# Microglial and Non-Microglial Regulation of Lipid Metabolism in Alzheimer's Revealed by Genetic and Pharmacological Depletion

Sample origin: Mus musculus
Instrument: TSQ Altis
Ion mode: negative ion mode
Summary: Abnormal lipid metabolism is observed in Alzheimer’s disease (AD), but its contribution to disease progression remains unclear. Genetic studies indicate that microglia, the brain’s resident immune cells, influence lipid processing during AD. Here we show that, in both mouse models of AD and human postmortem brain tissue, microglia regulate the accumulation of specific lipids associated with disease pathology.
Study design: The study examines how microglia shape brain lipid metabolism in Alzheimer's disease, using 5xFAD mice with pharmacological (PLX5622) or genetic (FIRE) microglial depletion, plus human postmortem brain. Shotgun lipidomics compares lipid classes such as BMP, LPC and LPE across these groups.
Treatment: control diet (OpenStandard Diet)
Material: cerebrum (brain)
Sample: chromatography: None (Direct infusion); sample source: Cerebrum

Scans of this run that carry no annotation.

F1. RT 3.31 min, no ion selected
878.9167 (16); 851.1694 (20); 835.8358 (100); 820.4178 (11); 817.2500 (89); 794.9174 (76); 780.6667 (23); 775.3333 (12); 764.3455 (13); 762.8339 (73); 718.3356 (16); 713.6677 (12); 699.1667 (13); 689.4167 (37); 688.0847 (33); 663.5833 (10); 647.8364 (48); 631.9167 (25); 592.4264 (11); 564.4342 (83); 551.4023 (65); 550.5733 (38); 539.1667 (17); 537.1667 (12); 516.7995 (76); 515.1672 (24); 504.2500 (42); 503.1676 (13)

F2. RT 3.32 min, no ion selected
857.5854 (30); 849.5834 (20); 835.5441 (10); 834.5000 (24); 821.9495 (26); 820.7522 (14); 819.0005 (7); 799.9167 (12); 799.2525 (22); 779.0837 (10); 747.4923 (44); 735.7521 (100); 721.3333 (7); 708.3333 (11); 701.7508 (24); 688.5852 (10); 673.4169 (11); 647.5017 (13); 632.1707 (9); 630.1667 (12); 628.8354 (8); 619.5833 (10); 603.7560 (41); 592.1677 (6); 565.4182 (56); 564.6172 (52); 552.8333 (14); 544.0052 (7)

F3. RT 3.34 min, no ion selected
859.2838 (9); 834.1667 (4); 821.0000 (9); 812.4185 (92); 783.5928 (54); 769.3352 (10); 756.1667 (5); 748.5186 (24); 723.2500 (56); 716.3882 (50); 712.4197 (54); 705.1765 (5); 704.5000 (33); 700.5528 (32); 674.7523 (51); 673.5000 (6); 664.8333 (79); 660.1667 (48); 613.0833 (8); 564.5134 (97); 550.4886 (100); 544.8333 (14)

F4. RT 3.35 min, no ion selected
865.6667 (49); 864.3388 (23); 856.7500 (30); 845.5834 (11); 837.5843 (43); 837.0002 (32); 765.0833 (9); 751.5018 (80); 746.9179 (58); 742.9167 (20); 737.8333 (13); 724.0833 (40); 711.4167 (25); 700.2947 (27); 698.8333 (36); 692.8376 (48); 673.5833 (7); 656.0000 (12); 646.7451 (43); 602.9167 (20); 592.8348 (21); 575.2500 (24); 566.6667 (10); 565.7506 (100); 564.5994 (31); 553.1667 (15); 551.5655 (67); 537.5836 (49)

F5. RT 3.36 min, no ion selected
843.1667 (13); 835.5000 (12); 834.6675 (21); 821.5941 (12); 820.2740 (20); 810.1667 (12); 732.8333 (13); 728.3333 (5); 702.6667 (36); 700.5924 (13); 683.0833 (10); 671.7514 (49); 641.5833 (9); 636.5005 (18); 631.2500 (12); 623.0032 (51); 618.2526 (100); 590.5833 (4); 579.0833 (6); 565.4174 (17); 564.4717 (63); 544.6667 (67); 543.2589 (12); 539.0020 (20)

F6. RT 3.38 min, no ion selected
871.9169 (25); 866.4167 (26); 865.0000 (38); 858.3334 (24); 857.7500 (23); 825.0833 (10); 817.7500 (19); 815.2500 (28); 759.9185 (13); 758.4175 (10); 741.0007 (86); 721.0833 (5); 700.0036 (5); 677.8333 (4); 673.4171 (9); 647.9178 (89); 646.6811 (8); 634.2525 (6); 618.6918 (14); 564.4979 (100); 558.9167 (5); 543.1667 (8); 539.1673 (11); 537.3333 (16)

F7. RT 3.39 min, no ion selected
889.9210 (19); 871.8334 (8); 857.9167 (3); 820.5833 (5); 809.5833 (22); 808.3333 (5); 803.9172 (31); 788.5000 (11); 787.7520 (24); 776.0022 (10); 765.8785 (8); 762.5308 (23); 756.7500 (4); 756.0880 (23); 751.2553 (58); 728.9175 (13); 724.9171 (20); 716.2500 (5); 702.6678 (33); 700.3430 (15); 673.5079 (21); 648.2500 (25); 572.2526 (5); 565.6061 (18); 564.5427 (69); 555.5000 (3); 550.4161 (100); 539.2500 (3)

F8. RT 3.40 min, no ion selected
858.4258 (50); 857.7500 (18); 843.3334 (47); 835.5067 (59); 827.0835 (46); 824.7500 (29); 822.9167 (94); 718.3342 (20); 708.0875 (18); 703.4167 (11); 702.4201 (16); 700.5551 (78); 698.4167 (47); 693.3418 (13); 659.0845 (31); 657.1667 (27); 647.4488 (26); 622.2500 (7); 620.3344 (36); 571.3333 (15); 567.9167 (73); 565.2104 (31); 564.5450 (100); 556.9172 (86); 551.7546 (12); 550.7067 (83); 536.0072 (13); 534.1667 (8)

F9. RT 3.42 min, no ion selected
820.8454 (90); 817.3341 (23); 802.9167 (4); 794.0833 (29); 784.6686 (100); 773.0000 (6); 763.2623 (7); 759.3333 (9); 745.5005 (17); 715.5833 (14); 702.9146 (19); 700.3164 (20); 695.4167 (10); 673.5598 (31); 667.8417 (30); 659.2542 (15); 653.0867 (6); 649.1667 (4); 646.6700 (25); 631.1667 (13); 630.2516 (39); 566.5000 (11)

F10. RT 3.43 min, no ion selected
846.8334 (6); 843.2500 (10); 835.1737 (18); 777.5937 (26); 772.1714 (32); 766.4196 (23); 758.0833 (33); 750.3333 (12); 732.0000 (11); 723.0000 (7); 711.0833 (14); 696.3338 (36); 687.6667 (8); 660.8333 (9); 649.1715 (23); 646.3333 (23); 627.1676 (18); 619.3718 (8); 607.5833 (14); 606.9167 (5); 592.3336 (17); 586.0837 (8); 579.6667 (7); 566.4167 (9); 564.5381 (100); 551.4168 (41); 539.6667 (15); 537.1751 (5)

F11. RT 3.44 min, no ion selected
861.7500 (8); 846.9948 (14); 830.0003 (22); 813.1671 (60); 801.3423 (5); 799.1667 (6); 786.9167 (25); 784.9167 (13); 776.0028 (22); 768.1679 (100); 753.0843 (80); 706.9167 (4); 704.6171 (4); 702.5791 (7); 700.7301 (56); 673.9167 (37); 664.7518 (61); 661.4167 (10); 658.5000 (17); 645.5071 (15); 615.3333 (7); 590.8361 (6); 572.0833 (28); 571.0000 (42); 564.6462 (60); 550.5286 (29); 540.4185 (29); 520.5833 (5)

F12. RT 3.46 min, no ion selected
881.4167 (4); 820.5858 (17); 806.8333 (9); 799.0003 (28); 796.0000 (8); 794.2507 (24); 793.1627 (100); 791.4167 (18); 722.6667 (4); 700.6144 (36); 699.7500 (53); 685.0866 (23); 676.5000 (4); 667.2500 (10); 659.4167 (7); 592.0008 (9); 572.2516 (69); 569.0838 (13); 566.0842 (13); 565.3333 (15); 564.2623 (55); 551.5000 (13); 550.2969 (66)
